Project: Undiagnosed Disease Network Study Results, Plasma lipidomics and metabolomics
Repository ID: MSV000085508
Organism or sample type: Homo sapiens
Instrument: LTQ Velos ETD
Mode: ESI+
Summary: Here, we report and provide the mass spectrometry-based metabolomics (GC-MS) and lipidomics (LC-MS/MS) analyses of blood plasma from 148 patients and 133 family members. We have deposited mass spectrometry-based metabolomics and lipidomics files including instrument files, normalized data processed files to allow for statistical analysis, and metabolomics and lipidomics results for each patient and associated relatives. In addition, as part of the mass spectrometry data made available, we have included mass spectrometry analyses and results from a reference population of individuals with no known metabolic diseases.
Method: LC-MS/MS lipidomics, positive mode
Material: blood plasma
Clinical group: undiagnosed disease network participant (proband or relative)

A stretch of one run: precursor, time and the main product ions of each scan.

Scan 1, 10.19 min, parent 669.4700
very strong: [328.8341, 369.1819, 613.2686]
strong: [325.1394, 369.1310, 499.0759, 557.2093, 651.3873]
medium: [201.8312, 202.8532, 232.9265, 301.0223, 361.2258, 385.0864, 387.1404, 463.2701, 488.7972, 546.9220, 573.2659, 584.3609]

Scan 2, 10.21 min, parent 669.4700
very strong: [582.2788]
medium: [613.2761, 651.2786]
weak: [389.2550, 463.3123, 533.0910, 581.6030, 583.4894, 584.2047, 585.1005, 609.3135, 611.1367, 614.3562, 637.4001, 652.3968, 660.4848]

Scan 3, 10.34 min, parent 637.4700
very strong: [581.2420]
strong: [133.0858]
medium: [102.0673, 177.1120, 393.0862, 525.1791]
weak: [97.1007, 111.1167, 117.0908, 124.0805, 131.0703, 146.0934, 155.0991, 175.0962, 199.1252, 221.1383, 265.1632, 337.0238, 449.1441, 469.1143, 619.3995]

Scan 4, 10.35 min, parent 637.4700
very strong: [581.1472, 628.9625]
medium: [502.7635]
weak: [177.0400, 221.0522, 243.1498, 295.7168, 309.0567, 333.7912, 341.2341, 355.6897, 385.2630, 421.7939, 427.6883, 443.9209, 449.4366, 493.9830, 494.7401, 525.0581, 552.1633, 563.2292, 582.1063, 585.0690, 606.8103, 607.4391, 619.4260, 620.4663, 630.0089]

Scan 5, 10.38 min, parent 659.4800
very strong: [651.0262]
medium: [355.8459, 385.3585, 516.3767, 525.0057, 574.2292, 599.2463, 607.1999, 641.4995, 642.4752]
weak: [177.1149, 221.1820, 273.7167, 295.7216, 333.6643, 353.2661, 369.2130, 377.6653, 400.2539, 459.2599, 480.8611, 515.5047, 529.0980, 596.4290, 597.4735, 600.4125, 629.1459, 640.8130]

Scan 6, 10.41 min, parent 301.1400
very strong: [240.2070]
medium: [245.0053, 283.0679]
weak: [96.9823, 114.0238, 141.0858, 155.0867, 159.1805, 170.8568, 196.7812, 213.1310, 215.2092, 221.2635, 227.0696, 241.1168, 243.0112, 255.1721, 259.0990, 269.2727, 272.0397, 284.1375]

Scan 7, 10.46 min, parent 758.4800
very strong: [699.3450]
strong: [699.9704]
medium: [183.9926, 281.0829, 299.0283, 429.0793, 503.1152, 505.1306, 540.2352, 673.1148, 674.0314, 698.6573, 700.9786, 702.3004, 740.4731, 741.6191]
weak: [220.0964, 357.0624, 373.1991, 374.2130, 381.0859, 389.2302, 532.1758, 539.3553, 575.4208, 660.9807, 682.3625, 697.3902]

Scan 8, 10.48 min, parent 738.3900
very strong: [548.2031]
medium: [720.2408, 721.4092]
weak: [184.1188, 229.0517, 397.1777, 418.6619, 438.0773, 440.9728, 461.3563, 487.4562, 521.4033, 549.3164, 560.3769, 605.5269, 608.3524, 640.2469, 650.3410, 652.9813, 662.5215, 675.1459, 677.5944, 678.3240, 679.7270, 680.5160, 702.4562, 705.6212, 706.4918]

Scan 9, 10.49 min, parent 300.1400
very strong: [283.1479]
strong: [96.0943, 282.2000]
medium: [90.9925, 101.0922, 111.1382, 153.9507, 155.0119, 195.0252, 201.0981, 212.2296, 215.0108, 240.1260, 258.2509, 263.8591, 270.1395, 272.0484]
weak: [107.9081, 112.0345, 134.9951, 139.9958, 149.1058, 208.1825, 226.2588, 241.0127, 255.2744, 256.2751, 269.2573]

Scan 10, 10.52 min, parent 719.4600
very strong: [191.1429, 192.1462]
strong: [184.0732]
medium: [135.0803, 136.0833, 193.1493, 371.1630]
weak: [96.9646, 121.1002, 149.0960, 150.0997, 151.0359, 163.1479, 164.1509, 185.0772, 270.7933, 301.1410, 357.1489, 385.1773, 400.7976, 408.1497, 594.7322, 648.8012]

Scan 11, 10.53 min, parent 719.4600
very strong: [702.3937]
strong: [646.3654]
medium: [191.1024, 645.5071, 701.4389]
weak: [184.0436, 192.0909, 193.1237, 410.3063, 411.1844, 412.1788, 510.3160, 532.5411, 533.3051, 534.2437, 589.3314, 590.3389, 644.5070, 699.8882, 719.4661]

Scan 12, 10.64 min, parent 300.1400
very strong: [282.2209, 283.1374]
strong: [193.0952, 212.2352, 221.9810, 240.1121, 241.0803, 242.1238, 254.1860, 258.2414, 265.1251, 273.2299]
medium: [82.1099, 85.0517, 114.1180, 139.1053, 158.9710, 169.1006, 199.1704, 226.1559, 237.1252, 245.2013, 255.2419, 263.9064]
weak: [200.1169, 224.1050]

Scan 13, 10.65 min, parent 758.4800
very strong: [184.0731]
medium: [149.0435, 219.1740, 281.0508, 283.2612, 299.0638, 341.0163, 374.2093, 407.2565, 415.0373, 505.2316, 575.4304]
weak: [133.9695, 145.9211, 164.9108, 210.8600, 221.0841, 355.0700, 403.8271, 429.0906, 590.8065, 693.1437, 699.4253]

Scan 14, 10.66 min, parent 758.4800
very strong: [281.0431, 503.0359, 505.1718, 740.5829]
strong: [184.0444, 429.0993, 673.1022, 673.8734, 698.2853, 699.3336, 700.2341, 702.4062, 741.5186]
medium: [219.1548, 374.2009, 414.1844, 414.9219, 480.2280, 503.9474, 540.3253, 575.4319, 613.2448, 640.0869, 641.3628, 659.2542, 665.4739, 723.2025, 750.2255]

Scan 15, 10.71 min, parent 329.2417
very strong: [255.1866, 268.2945, 311.2332]
strong: [183.0908, 197.1475]
medium: [123.0950, 136.9679, 155.1884, 163.0765, 175.0389, 181.0730, 186.1945, 187.1176, 195.0974, 221.1725, 237.2138, 239.2054, 245.1564, 251.0772, 253.0101, 269.2121, 271.1653, 273.1648, 283.3232, 287.2365, 312.1914]
weak: [211.2131, 241.1888]

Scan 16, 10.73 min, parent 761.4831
very strong: [219.1741]
medium: [179.1065, 184.0731, 328.8332, 677.0071]
weak: [94.9378, 97.0660, 104.9625, 116.9549, 118.8993, 123.0407, 150.9014, 191.9475, 203.1429, 223.0544, 243.1634, 282.7718, 295.1489, 334.9872, 338.9404, 371.1683, 430.7604, 437.8918, 454.0251, 552.2592, 564.3444, 687.1638]

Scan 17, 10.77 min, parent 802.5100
very strong: [717.2283]
strong: [718.0255, 743.4673, 766.3399, 783.6309, 784.5141, 785.4615]
medium: [396.2773, 476.1498, 496.0465, 518.2526, 575.5259, 610.4884, 644.8270, 659.7645, 666.5498, 669.9655, 690.5088, 702.2949, 713.5135, 720.5105, 740.5889, 742.3818, 744.2892, 745.3391, 759.5696, 765.0125, 767.5059]

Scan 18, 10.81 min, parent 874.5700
very strong: [789.0691, 815.6599, 842.4695, 855.5074, 856.5220, 857.4199]
strong: [525.2201, 577.5771, 601.5583, 744.3979, 758.3381, 789.8872, 812.6259, 814.4874, 816.5140, 817.4235, 828.1732, 830.6848, 831.3706, 838.2267, 839.3476, 840.6992, 862.4397]
medium: [569.1144, 592.2285, 718.4928, 783.4859, 854.1733]

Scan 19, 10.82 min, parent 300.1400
very strong: [300.1431]
medium: [283.2014]
weak: [90.9035, 97.1257, 98.9901, 100.0745, 123.0207, 163.0262, 174.0863, 200.0244, 211.0535, 216.1463, 240.2607, 242.1973, 245.1257, 254.2727, 259.0147, 264.1657, 272.1024]

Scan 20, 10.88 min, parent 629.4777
very strong: [629.4793]
weak: [94.9901, 130.9058, 133.0858, 136.1638, 197.0781, 238.1891, 295.1499, 319.9185, 322.8170, 367.2567, 382.1164, 383.2113, 388.0562, 452.2139, 528.0569, 573.3094]

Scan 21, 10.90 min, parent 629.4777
very strong: [573.2003, 611.3031]
strong: [544.0478, 545.1350, 574.1952, 612.3765]
medium: [195.0751, 237.1032, 317.1526, 323.0276, 337.2528, 351.2448, 377.2169, 439.2418, 444.0558, 473.1302, 493.1953, 497.1410, 499.2085, 513.1857, 531.0507, 541.4794, 566.2217, 569.2773, 571.1914, 583.3469, 593.1647, 594.1084]

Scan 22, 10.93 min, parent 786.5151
very strong: [701.1876, 730.4146, 768.4282, 786.5242]
strong: [184.0792, 666.1503, 702.1833, 705.4622, 726.2452, 727.6492, 729.3517, 754.3221, 769.4646]
medium: [221.0921, 291.3012, 405.2021, 443.0811, 487.4490, 568.3369, 646.1331, 650.4692, 689.1326, 715.2083, 728.5740, 750.3795, 751.2515, 763.5104, 767.7001]

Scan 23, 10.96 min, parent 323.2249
very strong: [305.2357]
strong: [323.2278]
medium: [109.1090, 111.9708, 123.0158, 179.1106, 195.0347, 209.1686, 235.2205, 247.1674, 262.2377, 263.1837, 265.1129, 277.1643, 281.3294, 282.8894, 287.2440, 295.1337, 306.2209]
weak: [111.0069, 163.0944, 185.1384, 188.0545, 193.1570, 249.1998, 258.9875, 263.9966, 266.1748]

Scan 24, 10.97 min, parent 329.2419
very strong: [329.2424]
medium: [98.9838, 145.1041, 186.0578, 226.8856, 255.1195, 268.2631]
weak: [94.9159, 105.9193, 137.0573, 164.9215, 172.8377, 181.0827, 183.0620, 197.0786, 214.7854, 215.0691, 216.0738, 283.2608, 319.0211, 325.8289]

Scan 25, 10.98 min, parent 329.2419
very strong: [255.1485, 268.2885, 311.3094, 329.2370]
strong: [137.1071, 186.0720, 197.2528, 251.1402, 252.9826, 283.3345, 312.1653]
medium: [101.0068, 123.1576, 125.0901, 164.0024, 165.2019, 181.2179, 183.0841, 184.8709, 187.0935, 193.1595, 198.2460, 206.1176, 237.2624, 245.1718, 269.2090, 270.2585, 287.1830]

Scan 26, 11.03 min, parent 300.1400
very strong: [283.3116]
medium: [137.0757, 150.9483, 186.1768, 200.0543, 201.1248, 214.1939, 220.1543, 227.0858, 236.2152, 240.2792, 265.3002]
weak: [96.1276, 106.1130, 129.0895, 164.9750, 166.0262, 168.0811, 205.1814, 206.7893, 214.9452, 226.2365, 254.2864, 258.1418, 266.2194]

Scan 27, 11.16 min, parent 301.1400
very strong: [240.1920]
medium: [213.2281, 241.1630, 244.9860, 255.1324, 259.2081, 283.2375]
weak: [111.0893, 123.0381, 132.9633, 147.0970, 162.8240, 165.0575, 170.9377, 175.1680, 184.1628, 185.1735, 201.1844, 202.2133, 208.2470, 217.2462, 223.2690, 226.9331, 243.1700, 258.0952, 265.2080, 266.3352, 284.0017]

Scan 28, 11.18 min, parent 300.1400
very strong: [282.2606, 283.1547]
strong: [258.1522]
medium: [99.0947, 101.9459, 107.0801, 109.1008, 126.0434, 152.0596, 175.1699, 177.0975, 198.9236, 206.1129, 215.0760, 240.0079, 245.1000, 249.7728, 253.8421, 265.0923, 272.1792, 284.0849]
weak: [87.0106, 97.1086, 160.2001, 164.9116, 187.1917, 194.0016, 209.2664]

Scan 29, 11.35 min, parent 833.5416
very strong: [770.5102]
strong: [219.1739]
medium: [125.0353, 130.0325, 151.0753, 163.1107, 178.0099, 184.0733, 269.2822, 359.0514, 471.0791, 477.5691, 495.1249, 628.8168, 676.9183]

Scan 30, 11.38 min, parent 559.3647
very strong: [503.2134]
medium: [149.1360, 154.8041, 179.2248, 319.2662, 447.1616, 486.0493, 541.4618]

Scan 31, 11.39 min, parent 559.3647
very strong: [503.2177, 541.3784]
strong: [523.4229]
medium: [279.2954, 333.1894, 371.2822, 389.2911, 409.3125, 417.3653, 429.3996, 431.3620, 461.3905, 475.2935, 505.5423, 542.4689, 550.5415]
weak: [307.3008, 319.3213, 349.3166, 367.3639, 385.3445, 419.2463, 425.2442, 439.3021, 443.4381, 447.5367, 489.4750, 524.2968]

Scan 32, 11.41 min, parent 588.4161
very strong: [501.4095, 570.4831]
strong: [430.3477, 500.6725, 502.7907, 528.3763, 552.2975, 571.4359]
medium: [195.1012, 235.7479, 253.0331, 398.0306, 408.1243, 418.7685, 425.2764, 433.2416, 451.8805, 453.0483, 459.2347, 469.4973, 503.5815, 504.1886, 530.4633, 531.3122, 542.4266, 544.5566, 553.1692, 572.1302]

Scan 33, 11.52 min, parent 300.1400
very strong: [283.1696]
strong: [281.9943]
medium: [97.1093, 136.1128, 137.0370, 139.1349, 158.0589, 171.0291, 177.1642, 185.9991, 199.9372, 207.8397, 208.9776, 218.1812, 225.1418, 230.9377, 240.0539, 245.7449, 254.2950, 257.9593, 259.0493, 264.2636, 265.0882, 266.2304, 278.3045]
weak: [164.8434, 188.1600, 223.1843]

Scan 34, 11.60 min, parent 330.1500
very strong: [207.0849]
strong: [268.1765, 312.1708, 313.1815]
medium: [169.0295, 186.1535, 245.0624, 253.0384, 267.0144, 269.2398, 270.2502, 272.1290]
weak: [124.1536, 128.9547, 156.9685, 177.0390, 183.1097, 216.0322, 238.2742, 256.1376, 258.1378, 271.2311, 284.1258, 288.1822, 295.2014, 298.2026, 311.3046, 320.1464]

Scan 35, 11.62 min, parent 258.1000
very strong: [241.1226]
strong: [240.1413]
medium: [168.0685, 185.1239, 198.0684, 209.9617, 213.0628, 222.0723, 223.0731]
weak: [103.1083, 106.0410, 113.9453, 128.0349, 129.0949, 131.1424, 149.0934, 158.1021, 164.9423, 169.0329, 170.0749, 171.1953, 173.2258, 176.0395, 183.0548, 199.0689, 200.2285, 216.9335, 241.8127]

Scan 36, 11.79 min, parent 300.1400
very strong: [300.1442]
medium: [299.3136]
weak: [300.0443, 300.0757, 300.2028, 300.2175, 300.2480, 300.2786, 300.3130]

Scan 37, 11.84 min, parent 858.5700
very strong: [802.4265]
strong: [746.3661]
medium: [184.0729, 369.1811, 370.1832, 745.3611, 801.4263]
weak: [93.0422, 186.1806, 237.2467, 591.9390, 610.8959, 690.3077, 726.5056, 740.8409]

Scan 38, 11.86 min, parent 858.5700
very strong: [802.4099]
medium: [773.3032, 801.4457, 840.5687]
weak: [367.1168, 369.2631, 479.3926, 483.4709, 516.4041, 640.4372, 664.0134, 668.6044, 679.3614, 711.1562, 740.6243, 745.5388, 746.4665, 761.5427, 790.1861, 797.3640, 798.2526, 799.7720, 800.5869, 803.1042, 803.9196, 815.4686, 839.7548, 841.7822]

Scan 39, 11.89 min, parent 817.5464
very strong: [576.1823, 632.2186]
medium: [219.1202, 688.2177]
weak: [538.2427, 574.5291, 630.8591, 633.2149, 800.5853]

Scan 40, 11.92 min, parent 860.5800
very strong: [843.5106]
medium: [341.2159, 385.3140, 547.2467, 591.3445, 642.2947, 724.2103, 775.1188, 776.1478, 799.6036, 800.7653, 842.7437]
weak: [327.1674, 353.1793, 371.1959, 459.2115, 485.2692, 526.2900, 617.1675, 639.8688, 732.5581, 740.4240, 755.5366, 774.4889, 793.1767, 797.0463, 804.4198, 824.4860]

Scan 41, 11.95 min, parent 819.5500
very strong: [219.1741, 220.1775]
strong: [163.1115]
medium: [164.1149, 221.1807]
weak: [90.9140, 107.0491, 148.0160, 165.1185, 184.0721, 202.7971, 203.1420, 283.2009, 316.9567, 341.2643, 379.9984, 382.6770, 419.1474, 438.9323, 487.9804, 577.2748]

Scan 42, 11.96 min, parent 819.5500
very strong: [577.2083, 578.1867, 633.2348, 634.2411]
medium: [219.0694, 220.1382, 576.2111, 632.0527, 689.4102, 690.3334]
weak: [221.1366, 493.8375, 539.3182, 616.2310, 671.2310, 688.5379, 734.2166, 801.4536, 802.5193]

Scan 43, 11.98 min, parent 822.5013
very strong: [604.2451]
strong: [386.0515]
weak: [605.2484, 737.1722]

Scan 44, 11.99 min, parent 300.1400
very strong: [282.1327, 283.1810]
strong: [240.2267]
medium: [83.1145, 110.0971, 111.0756, 114.0867, 123.0103, 126.9208, 132.8391, 152.1924, 175.0001, 182.1396, 185.2104, 205.2247, 215.7677, 222.0780, 224.8783, 226.9193, 230.1385, 235.2068, 254.9937, 256.1719, 259.1665, 265.2038, 272.1250, 273.2250, 290.7387]

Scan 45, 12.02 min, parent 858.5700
very strong: [643.2627, 773.2639, 858.5760]
strong: [774.0238, 800.1769, 802.4975, 840.6561, 841.6604]
medium: [183.9735, 236.1898, 466.2467, 523.6889, 526.9757, 551.1551, 648.6764, 669.8416, 719.6967, 728.5921, 736.5986, 741.4847, 769.4296, 776.3522, 792.1346, 798.4930, 806.5099, 826.5740, 830.0383, 854.8381]

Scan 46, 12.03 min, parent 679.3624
very strong: [661.3793, 662.5171]
strong: [594.3483, 619.5363]
medium: [325.0688, 345.2515, 399.4816, 433.6750, 461.1900, 488.4291, 507.4681, 515.5484, 521.2142, 533.4240, 543.2277, 547.3793, 584.5714, 588.7593, 593.4718, 596.8016, 605.4980, 620.4720, 621.4343, 623.3844, 635.6163, 641.0328, 643.5012, 671.1015]

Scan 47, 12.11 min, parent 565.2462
very strong: [509.1330]
medium: [271.2130, 279.0602, 335.1366, 453.0703]
weak: [159.0417, 215.2075, 223.0277, 231.0681, 241.2440, 243.1729, 377.1223, 547.3746]

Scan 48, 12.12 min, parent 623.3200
very strong: [623.3165]
strong: [434.1567]
medium: [433.1535, 435.1593]
weak: [147.1168, 148.1201, 189.1637, 190.1674, 223.0507, 239.0460, 244.9972, 246.0006, 280.1173, 295.1093, 296.1126, 321.0283, 322.0310, 352.1719, 377.0910, 378.0954, 379.0962, 510.1853, 566.2524]

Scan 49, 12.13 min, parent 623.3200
very strong: [567.1899]
strong: [434.1117, 511.1438, 566.2203]
medium: [271.1293, 272.1660, 273.1341, 279.0737, 280.0752, 335.1385, 336.1327, 337.1131, 433.1028, 435.1250, 510.1210]
weak: [215.0996, 216.0583, 241.1322, 242.1673, 243.1318, 351.1354, 352.1691, 377.0428, 378.0754, 454.0562, 455.0710, 509.1300, 565.1823]

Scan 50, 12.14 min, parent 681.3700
very strong: [622.4066, 663.3851]
strong: [262.2433, 545.1682, 551.3242, 561.4066, 596.2970, 617.2067, 621.2193, 623.2643, 625.1459, 662.5861, 672.8873]
medium: [219.1543, 263.2660, 377.7888, 491.3356, 500.4933, 501.5221, 518.6232, 519.4123, 546.8970, 597.0001, 605.4200, 618.1177, 634.7155, 651.1595, 664.3644]

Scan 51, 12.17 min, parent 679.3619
very strong: [661.5174]
strong: [575.3045, 592.4611, 658.9189, 662.3722]
medium: [152.0789, 305.1230, 365.1852, 373.3247, 392.1289, 409.4997, 413.2961, 437.1719, 457.0934, 476.1471, 493.1849, 533.5140, 565.1784, 566.9200, 581.4605, 587.8420, 606.3079, 619.3965, 623.4025, 642.5247, 644.4456, 647.2482, 660.6349]
